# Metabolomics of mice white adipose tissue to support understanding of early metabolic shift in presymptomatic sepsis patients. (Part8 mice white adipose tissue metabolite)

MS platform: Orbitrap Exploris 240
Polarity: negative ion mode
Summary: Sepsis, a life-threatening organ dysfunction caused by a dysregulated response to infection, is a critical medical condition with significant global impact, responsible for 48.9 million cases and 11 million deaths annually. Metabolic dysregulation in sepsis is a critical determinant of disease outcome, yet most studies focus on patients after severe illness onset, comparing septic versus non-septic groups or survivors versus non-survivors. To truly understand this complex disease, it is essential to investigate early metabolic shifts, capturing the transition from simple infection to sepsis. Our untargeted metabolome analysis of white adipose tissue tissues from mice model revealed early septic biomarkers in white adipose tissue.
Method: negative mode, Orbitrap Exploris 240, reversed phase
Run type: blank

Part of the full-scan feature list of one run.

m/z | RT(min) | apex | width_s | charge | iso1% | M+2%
131.944 | 9.60 | 3.6e4 | 28 | - | - | -
333.865 | 9.60 | 3.5e4 | 7 | - | - | -
292.883 | 9.60 | 3.4e4 | 9 | - | - | -
83.931 | 9.61 | 7.3e4 | 9 | - | - | -
175.961 | 9.61 | 4.9e4 | 33 | - | - | -
222.841 | 9.61 | 3.3e4 | 9 | - | - | -
159.008 | 9.61 | 3.3e4 | 8 | - | - | -
284.878 | 9.61 | 3.0e4 | 4 | - | - | -
579.814 | 9.61 | 3.0e4 | 5 | - | - | -
285.853 | 9.61 | 2.9e4 | 7 | - | - | -
130.939 | 9.61 | 2.6e4 | 16 | - | - | -
223.901 | 9.62 | 1.1e5 | 11 | - | - | -
219.951 | 9.62 | 1.1e5 | 16 | - | - | -
705.410 | 9.62 | 6.4e4 | 3 | - | - | -
212.920 | 9.62 | 5.5e4 | 9 | - | - | -
748.724 | 9.62 | 5.0e4 | 8 | - | - | -
87.925 | 9.62 | 4.5e4 | 72 | - | - | -
673.742 | 9.62 | 4.1e4 | 28 | - | - | -
325.906 | 9.62 | 4.1e4 | 8 | - | - | -
346.864 | 9.62 | 3.9e4 | 42 | - | - | -
186.934 | 9.62 | 3.7e4 | 28 | - | - | -
617.767 | 9.62 | 3.7e4 | 27 | - | - | -
162.933 | 9.62 | 3.6e4 | 15 | - | - | -
214.880 | 9.62 | 3.4e4 | 12 | - | - | -
187.098 | 9.62 | 3.0e4 | 9 | - | - | -
176.949 | 9.62 | 2.9e4 | 16 | - | - | -
102.933 | 9.63 | 8.4e4 | 6 | - | - | -
141.936 | 9.63 | 2.9e4 | 13 | - | - | -
147.935 | 9.63 | 2.8e4 | 5 | - | - | -
260.902 | 9.63 | 2.8e4 | 11 | - | - | -
321.872 | 9.63 | 2.7e4 | 13 | - | - | -
182.902 | 9.64 | 4.4e4 | 13 | - | - | -
616.768 | 9.64 | 4.1e4 | 11 | - | - | -
89.005 | 9.64 | 3.5e4 | 6 | - | - | -
535.807 | 9.64 | 3.0e4 | 11 | - | - | -
236.920 | 9.64 | 2.7e4 | 15 | - | - | -
557.871 | 9.65 | 3.2e4 | 14 | - | - | -
157.863 | 9.65 | 3.1e4 | 18 | - | - | -
550.800 | 9.65 | 3.1e4 | 9 | - | - | -
167.924 | 9.65 | 2.6e4 | 9 | - | - | -
294.954 | 9.66 | 5.2e4 | 171 | - | - | -
474.781 | 9.66 | 4.9e4 | 97 | - | - | -
274.960 | 9.66 | 4.1e4 | 52 | - | - | -
407.879 | 9.66 | 3.8e4 | 5 | - | - | -
330.827 | 9.66 | 3.0e4 | 9 | - | - | -
314.848 | 9.66 | 2.9e4 | 6 | - | - | -
257.906 | 9.66 | 2.6e4 | 5 | - | - | -
128.871 | 9.66 | 2.6e4 | 7 | - | - | -
357.922 | 9.67 | 3.6e4 | 45 | - | - | -
256.921 | 9.67 | 3.5e4 | 12 | - | - | -
556.720 | 9.67 | 3.4e4 | 31 | - | - | -
451.808 | 9.67 | 3.4e4 | 12 | - | - | -
489.825 | 9.68 | 4.0e4 | 18 | - | - | -
690.749 | 9.68 | 3.8e4 | 10 | - | - | -
602.765 | 9.68 | 3.0e4 | 17 | - | - | -
271.874 | 9.70 | 3.8e4 | 13 | - | - | -
669.750 | 9.70 | 3.8e4 | 30 | - | - | -
178.904 | 9.70 | 3.6e4 | 26 | - | - | -
518.831 | 9.70 | 3.4e4 | 8 | - | - | -
181.907 | 9.70 | 3.0e4 | 15 | - | - | -
403.850 | 9.70 | 2.7e4 | 4 | - | - | -
146.884 | 9.71 | 4.3e4 | 26 | - | - | -
256.867 | 9.71 | 3.8e4 | 28 | - | - | -
218.952 | 9.71 | 3.4e4 | 7 | - | - | -
262.858 | 9.71 | 2.8e4 | 10 | - | - | -
308.864 | 9.72 | 4.3e4 | 9 | - | - | -
793.690 | 9.72 | 4.2e4 | 99 | - | - | -
166.994 | 9.72 | 3.2e4 | 11 | - | - | -
174.865 | 9.72 | 3.1e4 | 6 | - | - | -
402.851 | 9.73 | 2.7e4 | 11 | - | - | -
678.797 | 9.73 | 2.4e4 | 7 | - | - | -
209.929 | 9.74 | 2.5e4 | 7 | - | - | -
261.881 | 9.74 | 2.4e4 | 10 | - | - | -
557.813 | 9.76 | 3.3e4 | 9 | - | - | -
276.896 | 9.76 | 2.9e4 | 12 | - | - | -
180.919 | 9.76 | 2.4e4 | 16 | - | - | -
134.914 | 9.76 | 2.4e4 | 8 | - | - | -
790.696 | 9.77 | 2.8e4 | 11 | - | - | -
488.808 | 9.77 | 2.6e4 | 12 | - | - | -
179.903 | 9.77 | 2.3e4 | 6 | - | - | -
219.951 | 9.78 | 1.1e5 | 24 | - | - | -
362.941 | 9.78 | 5.7e4 | 25 | - | - | -
860.677 | 9.78 | 3.4e4 | 11 | - | - | -
203.074 | 9.78 | 3.0e4 | 11 | - | - | -
404.954 | 9.78 | 2.6e4 | 4 | - | - | -
335.881 | 9.78 | 2.5e4 | 6 | - | - | -
538.826 | 9.78 | 2.5e4 | 7 | - | - | -
309.857 | 9.79 | 4.7e4 | 39 | - | - | -
248.922 | 9.79 | 3.4e4 | 15 | - | - | -
744.785 | 9.79 | 3.3e4 | 18 | - | - | -
218.868 | 9.79 | 2.6e4 | 7 | - | - | -
318.798 | 9.80 | 4.5e4 | 86 | - | - | -
174.926 | 9.80 | 4.4e4 | 30 | - | - | -
426.829 | 9.80 | 3.7e4 | 28 | - | - | -
539.826 | 9.80 | 2.6e4 | 6 | - | - | -
657.749 | 9.82 | 4.6e4 | 43 | - | - | -
114.949 | 9.82 | 3.5e4 | 4 | - | - | -
728.811 | 9.82 | 3.0e4 | 7 | - | - | -
227.887 | 9.82 | 2.7e4 | 7 | - | - | -
263.866 | 9.83 | 3.9e4 | 64 | - | - | -
